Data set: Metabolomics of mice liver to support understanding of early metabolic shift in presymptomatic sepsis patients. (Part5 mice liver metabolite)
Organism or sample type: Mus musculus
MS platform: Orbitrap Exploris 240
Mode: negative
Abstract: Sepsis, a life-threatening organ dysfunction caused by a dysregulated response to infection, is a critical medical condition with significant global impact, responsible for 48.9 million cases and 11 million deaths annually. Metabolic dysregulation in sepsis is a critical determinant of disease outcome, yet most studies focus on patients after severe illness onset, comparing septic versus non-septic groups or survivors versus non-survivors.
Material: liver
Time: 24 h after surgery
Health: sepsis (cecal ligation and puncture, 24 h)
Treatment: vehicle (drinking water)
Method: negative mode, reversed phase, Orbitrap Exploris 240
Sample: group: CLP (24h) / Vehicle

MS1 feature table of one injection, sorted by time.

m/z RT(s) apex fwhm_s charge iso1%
839.926 418 3.6e4 3 - -
510.312 418 3.5e4 3 - -
344.219 419 9.9e4 3 - -
364.188 419 4.8e4 3 - -
527.270 419 4.7e4 4 - -
102.934 419 4.4e4 3 - -
549.218 419 4.3e4 5 - -
458.212 419 4.1e4 3 - -
456.233 420 1.1e5 4 1 18
127.076 420 9.0e4 3 - -
199.043 420 8.8e4 3 - -
318.192 420 8.6e4 3 - -
752.336 420 7.3e4 3 2 97
196.025 420 6.9e4 3 - -
172.098 420 5.7e4 3 - -
163.040 420 4.5e4 3 - -
378.217 420 3.4e4 3 - -
334.178 420 3.3e4 5 - -
103.040 421 6.6e4 4 - -
318.005 421 4.6e4 3 - -
180.989 421 1.4e5 4 - -
406.235 421 3.6e4 5 - -
137.024 422 5.4e4 5 - -
229.108 422 4.1e4 3 - -
197.963 423 1.2e5 55 - -
670.361 423 6.7e4 3 - -
101.981 423 6.0e4 57 - -
133.907 423 4.7e4 17 - -
241.054 423 3.6e4 3 - -
557.331 423 7.5e4 3 - -
152.978 423 6.4e4 59 - -
334.036 423 6.0e4 3 - -
157.087 423 5.9e4 4 - -
324.007 423 3.5e4 3 - -
487.306 424 6.5e4 3 - -
497.335 424 4.2e4 3 - -
488.205 425 1.6e5 5 1 20
182.989 425 8.3e4 8 - -
514.325 425 8.1e4 3 - -
285.080 425 6.4e4 3 - -
364.188 425 5.7e4 3 - -
410.189 425 4.8e4 4 - -
102.934 425 4.7e4 5 - -
230.986 425 1.3e5 3 - -
255.087 425 7.9e4 3 - -
483.238 425 5.3e4 3 - -
437.208 425 3.8e4 4 - -
304.025 425 3.6e4 3 - -
561.255 426 1.2e5 4 1 26
825.419 426 6.3e4 3 2 114
294.982 426 5.3e4 3 - -
134.895 426 5.1e4 6 - -
510.258 426 4.6e4 3 - -
227.093 427 1.9e5 3 - -
261.134 427 1.9e5 3 - -
471.265 427 1.0e5 3 - -
585.258 427 5.7e4 3 - -
102.934 427 5.0e4 4 - -
601.285 427 2.0e5 3 1 32
542.302 427 2.0e5 3 1 36
588.308 427 1.7e5 3 1 42
754.401 427 6.7e4 3 1 43
200.129 427 3.4e4 3 - -
253.919 429 1.2e5 43 - -
159.916 429 1.0e5 53 - -
213.015 429 5.6e4 4 - -
253.145 429 5.2e4 3 - -
372.214 429 4.6e4 4 - -
419.251 431 1.5e5 3 - -
392.232 431 1.4e5 3 - -
376.224 431 1.2e5 3 - -
552.214 431 6.9e4 3 - -
666.207 431 6.6e4 3 - -
415.238 431 6.4e4 3 - -
485.223 431 4.6e4 3 - -
615.210 431 4.5e4 3 - -
398.191 431 9.4e4 3 - -
195.103 431 7.6e4 3 - -
151.113 431 5.7e4 3 - -
347.194 431 4.8e4 3 - -
84.991 432 4.3e4 112 - -
102.934 434 4.8e4 7 - -
271.119 434 4.3e4 5 - -
230.986 434 4.1e4 3 - -
575.270 434 4.0e4 3 - -
183.005 435 1.5e5 3 - -
185.082 435 1.4e5 5 - -
684.395 435 1.1e5 3 - -
674.366 435 7.9e4 3 - -
752.382 435 7.7e4 3 - -
167.108 435 7.6e4 4 - -
294.982 435 5.2e4 3 - -
360.239 435 3.7e4 2 - -
249.032 435 1.1e5 3 - -
299.935 436 1.5e5 3 - -
390.240 436 1.0e5 5 1 24
611.414 436 3.9e4 3 - -
504.233 436 3.9e4 3 - -
287.022 437 7.0e4 3 - -
299.096 437 6.6e4 3 - -
